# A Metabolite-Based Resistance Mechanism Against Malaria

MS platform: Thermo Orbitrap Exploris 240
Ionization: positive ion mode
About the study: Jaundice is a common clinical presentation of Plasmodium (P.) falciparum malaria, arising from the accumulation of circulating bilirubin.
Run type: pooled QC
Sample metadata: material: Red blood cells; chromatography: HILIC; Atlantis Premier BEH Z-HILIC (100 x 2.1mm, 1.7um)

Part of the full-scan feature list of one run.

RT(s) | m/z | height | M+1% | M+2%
2 | 85.0758 | 2.9e5 | - | -
5 | 113.0707 | 1.7e5 | - | -
5 | 99.0550 | 1.6e5 | - | -
5 | 95.0601 | 5.0e4 | - | -
8 | 171.1489 | 2.7e5 | - | -
15 | 393.3384 | 1.1e5 | 25 | -
24 | 171.1489 | 3.0e5 | - | -
27 | 76.0391 | 3.0e5 | - | -
29 | 259.1226 | 6.7e4 | - | -
43 | 702.2122 | 3.2e5 | 55 | 35
43 | 707.4899 | 2.7e5 | 44 | -
43 | 721.5055 | 2.0e5 | 53 | -
43 | 776.2309 | 1.7e5 | 64 | 51
43 | 736.5414 | 5.5e4 | - | -
44 | 448.2897 | 4.3e5 | - | -
44 | 425.2139 | 3.4e5 | - | -
44 | 530.3466 | 3.2e5 | - | -
44 | 593.4409 | 2.6e5 | 69 | -
44 | 703.5063 | 2.3e5 | 69 | -
44 | 579.4254 | 2.2e5 | 47 | -
44 | 557.4124 | 2.0e5 | 61 | -
44 | 371.1006 | 1.9e5 | - | -
44 | 681.9949 | 1.9e5 | - | -
44 | 725.5196 | 1.8e5 | 74 | -
44 | 750.4057 | 1.8e5 | 48 | 36
44 | 441.1878 | 1.6e5 | - | -
44 | 667.4776 | 1.5e5 | 91 | -
44 | 747.5323 | 1.5e5 | 66 | -
44 | 463.1298 | 1.4e5 | - | -
44 | 689.4906 | 1.4e5 | 61 | -
44 | 513.3861 | 1.2e5 | - | -
44 | 480.1562 | 1.0e5 | - | -
44 | 406.2792 | 8.7e4 | - | -
44 | 464.3572 | 6.8e4 | - | -
44 | 685.4344 | 6.6e4 | - | -
44 | 445.1195 | 6.0e4 | - | -
45 | 659.4803 | 2.9e5 | 74 | -
45 | 502.3155 | 2.9e5 | 43 | -
45 | 637.4670 | 2.7e5 | 81 | -
45 | 615.4539 | 2.5e5 | 91 | -
45 | 571.4278 | 2.3e5 | 62 | -
45 | 549.4148 | 2.2e5 | 66 | -
45 | 645.4644 | 2.0e5 | 58 | -
45 | 623.4515 | 1.7e5 | 82 | -
45 | 601.4386 | 1.6e5 | 91 | -
45 | 535.3993 | 1.6e5 | - | -
45 | 524.3601 | 1.6e5 | - | -
45 | 422.3832 | 1.5e5 | - | -
45 | 527.4016 | 1.3e5 | 80 | -
45 | 361.2214 | 1.3e5 | - | -
45 | 420.3312 | 1.1e5 | - | -
45 | 769.5458 | 9.8e4 | 80 | -
45 | 585.2688 | 8.9e4 | - | -
45 | 392.3363 | 8.6e4 | - | -
45 | 267.1716 | 7.6e4 | - | -
45 | 549.3967 | 5.7e4 | - | -
46 | 378.2115 | 4.4e5 | - | -
46 | 364.3415 | 4.3e5 | 22 | -
46 | 438.3781 | 4.1e5 | 26 | -
46 | 424.3626 | 4.0e5 | 23 | -
46 | 355.2813 | 3.7e5 | - | -
46 | 377.3255 | 3.7e5 | - | -
46 | 468.3885 | 3.6e5 | 19 | -
46 | 371.2550 | 3.3e5 | - | -
46 | 512.4146 | 3.1e5 | 33 | -
46 | 556.4409 | 2.8e5 | 23 | -
46 | 502.3471 | 2.6e5 | 48 | -
46 | 600.4669 | 2.3e5 | 39 | -
46 | 408.3675 | 2.3e5 | 27 | -
46 | 400.3050 | 2.2e5 | - | -
46 | 532.3835 | 2.1e5 | - | -
46 | 444.3312 | 2.1e5 | - | -
46 | 348.3102 | 2.0e5 | - | -
46 | 322.2946 | 1.9e5 | - | -
46 | 576.4096 | 1.8e5 | - | -
46 | 620.4356 | 1.8e5 | - | -
46 | 488.3571 | 1.8e5 | - | -
46 | 366.3207 | 1.8e5 | - | -
46 | 644.4931 | 1.7e5 | - | -
46 | 480.3339 | 1.6e5 | 74 | -
46 | 291.2525 | 1.5e5 | - | -
46 | 546.3734 | 1.5e5 | 67 | -
46 | 305.2681 | 1.4e5 | - | -
46 | 325.2003 | 1.4e5 | - | -
46 | 363.3096 | 1.4e5 | - | -
46 | 558.4194 | 1.4e5 | - | -
46 | 496.4199 | 1.3e5 | - | -
46 | 614.4827 | 1.3e5 | - | -
46 | 514.3149 | 1.3e5 | - | -
46 | 688.5192 | 1.2e5 | - | -
46 | 484.3473 | 1.1e5 | - | -
46 | 433.1987 | 1.1e5 | - | -
46 | 406.2426 | 1.1e5 | - | -
46 | 298.2735 | 1.0e5 | - | -
46 | 711.5034 | 1.0e5 | - | -
46 | 338.3411 | 1.0e5 | - | -
46 | 296.2578 | 9.6e4 | - | -
46 | 358.2945 | 9.6e4 | - | -
46 | 732.5450 | 9.6e4 | - | -
46 | 568.3860 | 9.0e4 | - | -
